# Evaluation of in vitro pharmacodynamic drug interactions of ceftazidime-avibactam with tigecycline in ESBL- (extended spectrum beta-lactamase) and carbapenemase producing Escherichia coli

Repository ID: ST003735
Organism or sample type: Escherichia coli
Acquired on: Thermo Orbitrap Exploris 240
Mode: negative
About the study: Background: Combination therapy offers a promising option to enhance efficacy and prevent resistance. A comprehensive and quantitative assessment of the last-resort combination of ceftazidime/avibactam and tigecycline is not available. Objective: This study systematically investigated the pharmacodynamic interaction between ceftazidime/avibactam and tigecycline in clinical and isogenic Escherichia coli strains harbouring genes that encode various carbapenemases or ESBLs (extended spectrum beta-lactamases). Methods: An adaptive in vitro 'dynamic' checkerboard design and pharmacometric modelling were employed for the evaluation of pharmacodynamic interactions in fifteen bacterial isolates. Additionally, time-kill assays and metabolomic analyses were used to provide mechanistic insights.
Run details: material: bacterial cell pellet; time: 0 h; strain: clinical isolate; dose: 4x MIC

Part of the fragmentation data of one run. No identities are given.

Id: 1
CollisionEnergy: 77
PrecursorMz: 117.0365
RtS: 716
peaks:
73.030 ... 100; 99.009 ... 10

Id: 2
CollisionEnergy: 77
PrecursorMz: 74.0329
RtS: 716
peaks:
72.394 ... 18; 74.033 ... 100

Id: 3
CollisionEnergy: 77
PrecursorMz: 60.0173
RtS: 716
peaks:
60.017 ... 100

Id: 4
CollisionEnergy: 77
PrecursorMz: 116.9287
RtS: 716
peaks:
73.030 ... 100; 99.009 ... 9

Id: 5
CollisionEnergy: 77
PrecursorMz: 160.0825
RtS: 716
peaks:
79.079 ... 46; 94.948 ... 40; 98.063 ... 73; 116.072 ... 41; 160.083 ... 100

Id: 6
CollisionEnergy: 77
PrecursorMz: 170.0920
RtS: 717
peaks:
40.196 ... 46; 47.781 ... 57; 50.535 ... 52; 53.320 ... 54; 62.296 ... 53; 62.578 ... 50; 74.226 ... 59; 82.356 ... 49
153.066 ... 100

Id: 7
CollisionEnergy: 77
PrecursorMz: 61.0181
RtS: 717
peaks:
61.018 ... 100

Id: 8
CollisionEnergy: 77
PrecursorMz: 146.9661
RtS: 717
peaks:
45.993 ... 4; 61.988 ... 100

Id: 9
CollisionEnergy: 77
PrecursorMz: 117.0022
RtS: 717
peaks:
73.030 ... 100; 99.009 ... 9

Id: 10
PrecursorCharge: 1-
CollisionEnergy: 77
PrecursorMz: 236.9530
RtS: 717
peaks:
99.926 ... 29; 100.934 ... 7; 116.929 ... 100; 139.002 ... 10; 187.927 ... 7

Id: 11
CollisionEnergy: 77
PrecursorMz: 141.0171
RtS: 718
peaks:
59.014 ... 100

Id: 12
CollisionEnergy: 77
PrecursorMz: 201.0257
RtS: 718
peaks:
53.987 ... 5; 59.014 ... 100; 80.982 ... 5; 157.036 ... 7

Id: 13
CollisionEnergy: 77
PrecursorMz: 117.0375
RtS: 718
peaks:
73.030 ... 100; 99.009 ... 10

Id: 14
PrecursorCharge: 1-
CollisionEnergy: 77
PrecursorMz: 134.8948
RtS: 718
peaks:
59.024 ... 1; 99.002 ... 1; 99.926 ... 14; 134.895 ... 100

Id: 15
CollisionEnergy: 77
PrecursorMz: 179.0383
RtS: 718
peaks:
44.300 ... 82; 45.196 ... 81; 57.252 ... 91; 77.189 ... 100; 118.142 ... 84

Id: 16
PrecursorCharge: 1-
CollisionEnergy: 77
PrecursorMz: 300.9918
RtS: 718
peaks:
130.056 ... 12; 139.001 ... 100; 233.004 ... 26; 300.992 ... 65

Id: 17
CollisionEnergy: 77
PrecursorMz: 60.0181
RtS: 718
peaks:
59.014 ... 1; 60.017 ... 100

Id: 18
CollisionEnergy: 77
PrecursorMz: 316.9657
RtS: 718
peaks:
73.105 ... 10; 139.001 ... 100; 154.974 ... 11; 316.965 ... 56

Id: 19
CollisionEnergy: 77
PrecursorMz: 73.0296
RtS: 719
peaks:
73.030 ... 100

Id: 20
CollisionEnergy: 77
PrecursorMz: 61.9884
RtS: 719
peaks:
45.994 ... 7; 61.988 ... 100

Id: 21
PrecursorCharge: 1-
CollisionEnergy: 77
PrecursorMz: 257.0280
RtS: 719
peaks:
51.069 ... 2; 73.030 ... 35; 99.009 ... 4; 117.020 ... 100

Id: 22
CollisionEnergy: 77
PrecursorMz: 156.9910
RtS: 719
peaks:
59.014 ... 100; 117.942 ... 10; 121.019 ... 10

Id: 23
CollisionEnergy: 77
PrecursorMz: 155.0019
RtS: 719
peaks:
40.117 ... 100

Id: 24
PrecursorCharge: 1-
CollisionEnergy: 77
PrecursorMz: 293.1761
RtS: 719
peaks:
220.148 ... 60; 221.155 ... 100; 236.106 ... 60; 238.901 ... 15

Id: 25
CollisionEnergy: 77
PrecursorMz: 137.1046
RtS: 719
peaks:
99.926 ... 17; 137.105 ... 100

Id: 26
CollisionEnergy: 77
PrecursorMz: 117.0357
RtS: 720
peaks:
73.030 ... 100; 99.009 ... 10

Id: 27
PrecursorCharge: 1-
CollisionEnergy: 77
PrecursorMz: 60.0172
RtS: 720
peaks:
60.017 ... 100

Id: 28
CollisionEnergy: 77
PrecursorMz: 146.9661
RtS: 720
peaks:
45.994 ... 4; 61.988 ... 100

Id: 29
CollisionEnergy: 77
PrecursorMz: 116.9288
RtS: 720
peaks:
73.030 ... 100; 99.009 ... 10

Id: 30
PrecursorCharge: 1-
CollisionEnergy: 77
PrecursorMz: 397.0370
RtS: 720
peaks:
52.606 ... 80; 54.414 ... 77; 55.590 ... 70; 56.630 ... 76; 93.288 ... 67; 117.020 ... 100; 128.285 ... 75; 195.086 ... 79
279.416 ... 85

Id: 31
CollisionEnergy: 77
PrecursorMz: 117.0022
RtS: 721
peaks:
73.030 ... 100; 99.009 ... 10

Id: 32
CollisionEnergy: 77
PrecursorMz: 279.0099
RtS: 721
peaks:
66.955 ... 10; 73.030 ... 33; 117.019 ... 100; 248.198 ... 10

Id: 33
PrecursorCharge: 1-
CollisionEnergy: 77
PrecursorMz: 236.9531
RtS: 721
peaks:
99.926 ... 26; 116.929 ... 100; 139.002 ... 10; 183.087 ... 7

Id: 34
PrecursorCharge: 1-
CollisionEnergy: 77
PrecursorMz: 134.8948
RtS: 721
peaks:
44.064 ... 1; 99.926 ... 14; 134.895 ... 100

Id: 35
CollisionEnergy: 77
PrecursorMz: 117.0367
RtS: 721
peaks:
73.030 ... 100; 99.009 ... 10

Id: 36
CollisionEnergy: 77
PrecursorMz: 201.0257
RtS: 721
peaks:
59.014 ... 100; 126.022 ... 4; 157.020 ... 5; 157.035 ... 9; 163.024 ... 4; 201.026 ... 6

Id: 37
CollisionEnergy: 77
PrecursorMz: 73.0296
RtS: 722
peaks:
73.030 ... 100

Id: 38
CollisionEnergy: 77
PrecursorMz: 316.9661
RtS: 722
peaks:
52.402 ... 17; 139.001 ... 100; 155.218 ... 18; 182.165 ... 18; 316.966 ... 45

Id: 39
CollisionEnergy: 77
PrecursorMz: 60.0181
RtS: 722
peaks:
60.017 ... 100

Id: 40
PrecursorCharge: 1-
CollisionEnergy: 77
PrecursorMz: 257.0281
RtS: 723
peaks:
62.901 ... 8; 73.030 ... 28; 99.009 ... 14; 117.019 ... 100
